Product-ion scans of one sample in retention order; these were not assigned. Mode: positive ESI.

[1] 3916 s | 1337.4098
5 to 20%: 280.9527, 1278.3038, 1321.0792
20 to 50%: 282.9840, 340.9298, 357.2050, 372.2404, 431.0907, 1275.3330
over 50%: 355.0506

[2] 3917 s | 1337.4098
20 to 50%: 341.2471, 429.1790, 430.1332, 504.1979, 1242.2316, 1260.3676
over 50%: 355.0929, 356.1450, 503.1287, 1274.3859

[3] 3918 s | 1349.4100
20 to 50%: 518.4380, 759.7530, 821.6370, 847.4663, 885.4042, 929.8842, 1115.8384
over 50%: 1330.1910, 1331.0454, 1332.3690

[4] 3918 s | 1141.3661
20 to 50%: 295.1985, 439.3605, 540.4673, 573.8958, 588.6021, 628.6274, 1079.1224
over 50%: 997.3545, 1082.0553, 1124.0819

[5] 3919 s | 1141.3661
20 to 50%: 811.6835, 926.9996, 987.1105, 994.7921, 1021.4773, 1080.9614, 1082.1505, 1098.8090, 1124.1456
over 50%: 1123.4927

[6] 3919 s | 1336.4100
5 to 20%: 1318.4869
20 to 50%: 281.0368, 325.0471, 341.0861, 445.2181, 1259.3727, 1273.5350
over 50%: 355.1122, 429.1381, 503.1601

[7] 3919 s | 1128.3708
5 to 20%: 502.2737, 763.0356, 802.8387, 829.0895, 969.7052, 998.9031, 1068.1200, 1109.9792
20 to 50%: 1051.3591
over 50%: 1083.7145

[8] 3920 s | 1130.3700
5 to 20%: 500.3780, 523.3797, 877.8263, 1031.0499, 1044.8517, 1057.1218, 1093.8850
20 to 50%: 1053.3414, 1084.8608
over 50%: 1085.6426

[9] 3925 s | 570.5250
5 to 20%: 237.1498, 297.2683, 511.3406, 524.6331, 554.3840
20 to 50%: 507.4951, 525.4700
over 50%: 552.5325, 553.5034, 570.5308

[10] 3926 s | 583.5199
up to 5%: 502.4473, 541.4110
5 to 20%: 211.1335, 525.4966, 566.4709
20 to 50%: 327.2850, 523.4669, 565.5225
over 50%: 267.1751, 285.2248

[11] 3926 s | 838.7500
up to 5%: 761.5055
5 to 20%: 633.5786, 773.5426, 778.6090
20 to 50%: 146.9821, 779.6158
over 50%: 184.0735, 654.6163, 655.6229

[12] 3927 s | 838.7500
up to 5%: 697.7104, 821.7693
5 to 20%: 564.5370, 565.5348, 653.6202, 655.6340, 780.6183, 791.6235
over 50%: 778.7117, 779.6667

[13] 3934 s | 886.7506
5 to 20%: 599.5282
20 to 50%: 587.4960, 589.5009, 601.5341, 615.5769, 630.5020, 851.7480, 868.8750, 886.7544
over 50%: 869.7928

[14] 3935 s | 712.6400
20 to 50%: 412.3912, 413.3985, 437.4192, 550.5426, 578.5618, 695.6718
over 50%: 438.4206, 439.4044, 551.5361, 579.6023

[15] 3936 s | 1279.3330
20 to 50%: 343.0672, 447.1153, 504.2736, 899.8263, 1119.9132
over 50%: 355.0641, 371.0442, 429.0911, 445.1030, 1262.1687

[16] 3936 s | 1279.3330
20 to 50%: 371.1510, 372.2034, 1261.0911
over 50%: 341.0650, 354.9875, 356.1679, 429.1404, 430.2411, 445.0984, 446.1251

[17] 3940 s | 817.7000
up to 5%: 186.0151
5 to 20%: 184.9363, 798.7965, 799.7491
over 50%: 183.9724

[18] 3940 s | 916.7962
20 to 50%: 575.5612, 591.5335, 635.4434, 853.7811, 881.7683, 898.8556
over 50%: 589.5310, 615.5457, 617.5331, 871.7617

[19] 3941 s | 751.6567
5 to 20%: 364.3066, 365.3336, 734.5670
20 to 50%: 390.2700, 524.5378, 552.4982, 608.6490, 706.5931, 733.5300
over 50%: 627.5741

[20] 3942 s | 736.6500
5 to 20%: 493.4737, 519.4786
20 to 50%: 439.4318, 491.4732, 603.6143, 719.6754
over 50%: 437.4423, 465.4332, 547.5294, 575.5509

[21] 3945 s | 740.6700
5 to 20%: 440.4899, 459.4069, 467.3985, 597.6433, 723.6136
20 to 50%: 697.4771, 722.6862
over 50%: 599.6012, 681.4727, 695.4362

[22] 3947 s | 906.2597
20 to 50%: 149.0450, 225.0431, 239.0952, 281.0516, 285.0101
over 50%: 221.0845, 299.0622, 341.0183, 355.0703, 359.0291

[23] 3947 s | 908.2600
20 to 50%: 285.0098, 361.0265
over 50%: 149.0450, 221.0845, 225.0432, 299.0621, 341.0185, 355.0703, 357.0682, 359.0290

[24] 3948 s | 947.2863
5 to 20%: 477.2516, 667.5333
20 to 50%: 601.4119, 663.0899, 777.6129, 871.7350, 883.9312, 925.4557, 929.7585
over 50%: 928.9272

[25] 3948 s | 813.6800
up to 5%: 754.6006
5 to 20%: 628.5698, 753.5841, 795.7444
over 50%: 184.0616

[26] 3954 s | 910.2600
20 to 50%: 299.0620, 360.0294
over 50%: 149.0450, 221.0845, 225.0432, 343.0163, 355.0706, 357.0681, 359.0303, 361.0264

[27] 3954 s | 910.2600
5 to 20%: 358.0388
20 to 50%: 342.9551, 355.0187, 356.0367, 357.0456, 429.0477, 432.0498, 433.0566
over 50%: 430.0744, 431.0620

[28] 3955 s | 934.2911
20 to 50%: 331.2257, 614.6819, 649.6569, 778.8391
over 50%: 429.1517, 632.5996, 870.7014, 874.7383, 915.8068, 916.6814

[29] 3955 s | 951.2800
20 to 50%: 311.2051, 539.3621, 671.6683, 832.6722, 835.6465, 892.7753, 919.7805
over 50%: 915.9365, 932.9796, 933.9119

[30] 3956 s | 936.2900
20 to 50%: 335.3167, 577.6061, 873.6868, 880.3071, 901.0045
over 50%: 653.6735, 654.7832, 876.8973, 917.8667, 918.6873

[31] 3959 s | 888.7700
5 to 20%: 573.4846, 601.5428, 843.7592, 853.7520
20 to 50%: 617.4896
over 50%: 575.5308, 589.4713, 591.5071, 615.5099, 871.6771

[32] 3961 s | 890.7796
20 to 50%: 563.4746, 577.5520, 603.5511, 831.5859, 845.7437
over 50%: 575.5365, 589.5367, 591.5200, 617.5187, 873.7872

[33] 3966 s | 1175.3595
up to 5%: 225.0427, 299.0616
5 to 20%: 163.0602, 223.0634, 239.0759, 311.0981
20 to 50%: 238.0796
over 50%: 237.0793

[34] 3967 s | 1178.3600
up to 5%: 225.0446, 240.0762, 312.1017
5 to 20%: 163.0606, 223.0632, 311.0968
20 to 50%: 238.0802, 239.0761
over 50%: 237.0795

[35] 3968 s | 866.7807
up to 5%: 124.9997, 274.2174, 611.4687
over 50%: 184.0734

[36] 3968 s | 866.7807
5 to 20%: 547.4995, 807.5106, 849.7136
20 to 50%: 549.4895, 551.5670, 592.5262, 611.5008
over 50%: 577.5305, 593.5283, 866.7831

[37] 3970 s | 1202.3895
5 to 20%: 551.6479, 768.7555, 808.8528, 1030.3761, 1115.3164, 1159.1067, 1186.0988
20 to 50%: 904.2205, 1125.6084
over 50%: 1126.4275

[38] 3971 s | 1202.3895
up to 5%: 704.9207, 770.7799, 897.9937
5 to 20%: 808.8457, 837.8342, 838.6952, 840.3586, 1172.0101, 1183.9401
over 50%: 1125.2883

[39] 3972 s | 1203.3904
20 to 50%: 267.0262, 654.4548, 725.6343, 956.8710, 1052.2188, 1078.4012, 1091.1606, 1188.0385
over 50%: 1128.4064, 1187.0006

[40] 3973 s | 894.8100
5 to 20%: 575.5048, 577.5196, 612.4676, 613.4800
20 to 50%: 317.2086, 319.2246, 611.4650, 637.4799, 638.4831
over 50%: 184.0734

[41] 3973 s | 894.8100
up to 5%: 603.5360, 638.4891
5 to 20%: 593.5230, 613.4702, 639.5809
20 to 50%: 551.5238, 831.7633
over 50%: 549.5072, 575.5090, 577.5354

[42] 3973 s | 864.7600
5 to 20%: 551.5343, 563.5042, 565.4969, 593.5349, 619.5837, 847.7112
20 to 50%: 549.5264, 577.5469, 805.6630
over 50%: 591.5255

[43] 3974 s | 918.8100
20 to 50%: 575.5022, 603.6273, 616.5264, 619.5229, 873.7999
over 50%: 577.6209, 591.5253, 617.5272, 855.7401, 918.8167

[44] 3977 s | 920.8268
5 to 20%: 602.3344, 619.6029, 638.4974, 839.7911, 902.8451
20 to 50%: 577.5487, 603.5682
over 50%: 575.5399, 601.5491, 857.7888

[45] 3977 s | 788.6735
up to 5%: 109.1015, 135.1170
5 to 20%: 95.0858, 185.0772, 491.4098, 492.4137, 600.5081
over 50%: 184.0735

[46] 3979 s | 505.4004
5 to 20%: 281.0467, 417.1625, 445.3839, 447.2234, 488.4006, 489.2768, 497.0595
20 to 50%: 282.9744, 460.3904
over 50%: 487.3488

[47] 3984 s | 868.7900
5 to 20%: 587.5395, 611.5403, 683.6356, 805.8301
20 to 50%: 184.0128, 612.5255, 613.5240, 850.7921
over 50%: 549.5403, 551.5100

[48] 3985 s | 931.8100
5 to 20%: 578.6232, 914.7540
20 to 50%: 603.5574, 604.4995, 630.5240, 913.9012
over 50%: 633.4677, 871.6643, 886.6335, 895.7771

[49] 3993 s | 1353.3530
5 to 20%: 342.0827, 952.8717
20 to 50%: 280.9917, 341.1305, 356.1556, 429.2512, 446.2601
over 50%: 355.1149, 371.2639, 445.1591

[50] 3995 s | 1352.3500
5 to 20%: 415.0368, 1290.5565
20 to 50%: 325.0314, 341.0151, 519.3035, 1334.1787
over 50%: 355.1075, 371.1144, 429.1161, 445.1634

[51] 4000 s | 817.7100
5 to 20%: 185.0252, 186.0159, 798.7782
20 to 50%: 799.7938
over 50%: 184.0255

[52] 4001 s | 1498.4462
20 to 50%: 726.4899, 873.6877, 879.7227, 880.4323, 897.3827, 899.6400, 903.6102, 939.9668, 1399.3796
over 50%: 898.7382

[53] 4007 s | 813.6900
up to 5%: 184.8214, 754.6066, 796.7981
5 to 20%: 628.6011, 753.6359
20 to 50%: 795.7511
over 50%: 183.9776

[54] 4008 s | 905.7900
20 to 50%: 429.1449, 603.6891, 604.6326, 606.6234, 631.5842, 632.6057, 842.8062, 887.7861, 888.7485
over 50%: 905.7770

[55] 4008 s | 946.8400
up to 5%: 901.8914
5 to 20%: 599.6552, 617.6074, 618.5676, 619.5602, 865.8608, 928.8733
20 to 50%: 603.5737
over 50%: 601.5610, 883.8372

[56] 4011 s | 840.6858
5 to 20%: 545.5093, 597.5106, 599.6157, 779.7386
20 to 50%: 196.9969, 655.5650, 781.6306, 795.6150
over 50%: 780.6672, 823.6885

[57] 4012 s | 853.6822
up to 5%: 121.1013, 146.9827, 156.0738, 670.6074
5 to 20%: 120.9666, 124.9998, 164.0081, 185.0774, 690.6547
over 50%: 184.0735

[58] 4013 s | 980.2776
20 to 50%: 239.0950, 415.0372
over 50%: 149.0450, 221.0845, 225.0430, 281.0514, 299.0623, 341.0186, 355.0704, 359.0288

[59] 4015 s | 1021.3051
20 to 50%: 613.6683, 641.7017, 658.6112, 660.6367, 839.8616, 945.7531, 950.8999, 963.7301
over 50%: 1002.8779, 1003.9259

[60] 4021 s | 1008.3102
over 50%: 281.1066, 429.1833, 503.0060, 702.7106, 862.7406, 936.4797, 950.0148, 951.0424, 962.9910, 990.9696

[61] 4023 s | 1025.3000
5 to 20%: 604.6752, 865.8508, 901.1019, 911.0824, 965.7135
20 to 50%: 435.4364, 560.6162, 923.3188, 981.0239
over 50%: 1007.1715

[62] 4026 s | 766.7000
20 to 50%: 549.5024
over 50%: 466.4738, 467.4558, 468.4523, 493.4690, 494.4557, 495.4551, 576.5627, 577.5255, 749.6741

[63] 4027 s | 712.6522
up to 5%: 412.0409, 440.0379, 580.2681
5 to 20%: 551.5453
over 50%: 411.3502, 439.3689, 579.5212

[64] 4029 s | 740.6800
20 to 50%: 578.6062, 723.6752
over 50%: 438.4134, 439.4154, 440.4142, 441.4095, 466.4305, 467.4107, 579.5503, 607.5819

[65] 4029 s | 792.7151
up to 5%: 575.4873
5 to 20%: 95.0855, 185.0774, 186.0780, 520.4420, 521.4486, 537.3965, 564.4454, 651.5284
over 50%: 184.0735

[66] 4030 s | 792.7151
20 to 50%: 493.5110, 494.5103, 495.4936, 548.5646, 549.5515, 603.6035
over 50%: 520.5109, 521.4929, 575.5712, 775.7571

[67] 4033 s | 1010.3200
5 to 20%: 899.8584, 922.0798, 951.0381, 973.9823, 977.9385, 993.7865
20 to 50%: 950.0114, 951.9669
over 50%: 991.9803, 992.9503

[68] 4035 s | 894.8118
5 to 20%: 593.5750
20 to 50%: 578.5280, 579.5634, 595.6094, 613.5172, 620.5825, 639.5198, 877.7748
over 50%: 577.5531, 621.5431

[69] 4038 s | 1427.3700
5 to 20%: 326.1711, 823.4767, 1008.3163, 1084.3395, 1244.2314
20 to 50%: 575.5771, 803.7179, 1115.9769
over 50%: 577.6131, 851.4863

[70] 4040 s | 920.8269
5 to 20%: 618.5952, 620.6812, 835.8533
20 to 50%: 575.6061, 593.5409, 605.6866, 857.9006
over 50%: 577.5718, 603.5706, 619.5803

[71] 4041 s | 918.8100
5 to 20%: 589.5329
20 to 50%: 575.5572, 577.6033, 591.5638, 855.7688, 873.8774, 901.8666
over 50%: 603.5618, 617.5355, 619.5420

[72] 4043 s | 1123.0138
5 to 20%: 835.2882, 839.6254, 980.2274, 1033.9995, 1063.0134, 1080.1400, 1087.1710, 1104.3445
over 50%: 1105.0604, 1106.0452

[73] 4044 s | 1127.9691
5 to 20%: 1053.9481
20 to 50%: 429.1050, 982.1421, 1066.0599, 1068.0804, 1069.1022, 1092.2540, 1109.0618, 1111.2623
over 50%: 1110.1830

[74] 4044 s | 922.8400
5 to 20%: 575.5571, 579.5721, 605.6228, 640.5643, 837.7618, 904.8413
20 to 50%: 603.5742, 859.8069
over 50%: 577.5536, 922.8284

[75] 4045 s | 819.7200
5 to 20%: 186.0778
20 to 50%: 185.0770
over 50%: 184.0734

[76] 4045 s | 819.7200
5 to 20%: 548.5176, 575.5219, 576.5508
20 to 50%: 184.0042, 520.5035, 521.5000, 522.4750, 547.4918, 801.7310
over 50%: 802.7480

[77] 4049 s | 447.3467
5 to 20%: 85.1021, 99.1168, 148.9675
20 to 50%: 307.1526
over 50%: 141.0875, 289.1463

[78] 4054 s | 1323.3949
5 to 20%: 238.0800, 239.0755, 311.0969, 635.8539, 971.5930, 1178.0031, 1243.9294, 1262.9186
20 to 50%: 1297.5272
over 50%: 237.0790

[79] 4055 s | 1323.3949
5 to 20%: 223.0639, 238.0811, 265.1923, 276.0271, 285.7285, 630.7115, 1184.1986, 1243.9426
20 to 50%: 1297.3827
over 50%: 237.0794

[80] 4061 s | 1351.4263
5 to 20%: 401.1556, 692.7748, 797.9507, 1093.8452, 1192.4392, 1276.3881, 1293.8940, 1316.2233
20 to 50%: 1334.1421
over 50%: 1275.4167

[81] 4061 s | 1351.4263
5 to 20%: 607.3491, 767.5090, 904.3492, 911.0507, 916.0093, 1207.2185, 1224.2523, 1299.9755, 1334.4010
over 50%: 1274.5197

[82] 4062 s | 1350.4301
5 to 20%: 651.7609, 829.6323, 1035.3036, 1159.9927, 1178.4949, 1306.1494
20 to 50%: 1137.8030, 1259.2155, 1332.3562
over 50%: 1273.3159

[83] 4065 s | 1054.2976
20 to 50%: 239.0951, 285.0099, 356.0709
over 50%: 149.0450, 221.0845, 225.0431, 281.0512, 299.0621, 355.0702, 359.0291

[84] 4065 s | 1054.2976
20 to 50%: 239.0952, 341.0185
over 50%: 149.0451, 221.0846, 225.0432, 281.0516, 285.0101, 299.0623, 355.0705, 359.0292

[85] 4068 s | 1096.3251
20 to 50%: 460.3876, 824.9858, 875.9900, 879.9683, 979.0477, 1009.1410, 1050.9873, 1078.2858
over 50%: 1035.5378, 1079.2821

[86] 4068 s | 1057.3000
20 to 50%: 239.0949, 281.0514, 357.0684, 359.0286
over 50%: 149.0450, 221.0844, 225.0430, 299.0621, 355.0703, 356.0712

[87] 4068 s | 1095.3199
5 to 20%: 430.1989, 940.9032, 957.2302, 1033.3292, 1054.1577
20 to 50%: 1007.0775, 1035.8313, 1037.2445, 1078.2242
over 50%: 1077.0948

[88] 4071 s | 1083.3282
20 to 50%: 281.0540, 788.8416, 881.9003, 999.8092, 1009.9789, 1039.1589, 1047.9547
over 50%: 1024.0299, 1028.9465, 1066.0243

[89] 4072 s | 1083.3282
5 to 20%: 355.1498, 647.5292, 1039.0525
20 to 50%: 356.1607, 1021.0767, 1021.9508, 1023.9943, 1038.2833
over 50%: 1023.1199, 1065.1664

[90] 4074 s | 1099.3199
20 to 50%: 712.8293, 739.5786, 815.0471, 1062.8076
over 50%: 844.6632, 962.5703, 1009.7826, 1039.2765, 1064.2816, 1082.2185

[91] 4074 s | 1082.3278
20 to 50%: 355.1184, 503.1333, 937.9783, 1020.1825, 1021.9893, 1038.0929, 1046.0897, 1065.1326
over 50%: 1023.9742, 1064.2651

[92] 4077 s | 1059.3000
20 to 50%: 281.0522, 355.0702, 361.0258
over 50%: 149.0450, 221.0843, 225.0430, 299.0616, 301.0591, 356.0718, 357.0682

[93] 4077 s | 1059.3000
20 to 50%: 281.0248, 283.0549, 431.1061, 432.1073, 505.2261, 506.2230
over 50%: 355.0918, 356.1035, 357.0605, 358.0562

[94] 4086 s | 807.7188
20 to 50%: 523.5554, 534.5283, 549.4861, 580.5276, 748.6052, 749.5361, 772.7253
over 50%: 552.5242, 789.7770, 790.6899

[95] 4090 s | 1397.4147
up to 5%: 371.2716
5 to 20%: 905.2998, 1340.0127, 1382.5039
20 to 50%: 1053.5271, 1310.1884
over 50%: 1349.4497

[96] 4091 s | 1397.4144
up to 5%: 1345.9099
5 to 20%: 577.5529, 806.5056, 1126.3904, 1183.3279, 1281.0055, 1323.1571, 1346.9341
over 50%: 1348.2190

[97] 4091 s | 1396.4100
5 to 20%: 755.4050, 1125.4463, 1162.2462, 1215.4126, 1348.2661, 1360.4332, 1378.4219
20 to 50%: 903.2499
over 50%: 1346.5676, 1347.4344

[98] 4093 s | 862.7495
up to 5%: 545.6100, 563.6047, 827.8502
5 to 20%: 575.5557, 589.6296, 845.8276
20 to 50%: 603.5708
over 50%: 577.5815

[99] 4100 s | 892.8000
5 to 20%: 605.6737
20 to 50%: 547.5209, 575.5666, 591.5577, 593.5616, 601.5594
over 50%: 577.5735, 619.5718, 857.7917, 875.8335

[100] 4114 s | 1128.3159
20 to 50%: 285.0099, 341.0182, 356.0709
over 50%: 149.0450, 221.0844, 225.0431, 281.0515, 299.0620, 355.0704, 359.0294

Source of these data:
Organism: Mus musculus
Instrument: LTQ Orbitrap Velos
Study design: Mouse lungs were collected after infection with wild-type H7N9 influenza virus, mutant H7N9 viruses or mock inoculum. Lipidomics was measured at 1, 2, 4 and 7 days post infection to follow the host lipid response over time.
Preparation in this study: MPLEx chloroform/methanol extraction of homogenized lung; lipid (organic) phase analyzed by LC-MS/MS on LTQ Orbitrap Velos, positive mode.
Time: 1 days
Material: lung
Method: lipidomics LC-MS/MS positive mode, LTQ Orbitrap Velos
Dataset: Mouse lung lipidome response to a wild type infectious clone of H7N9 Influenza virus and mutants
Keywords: omics, lipidomics, H7N9
Repository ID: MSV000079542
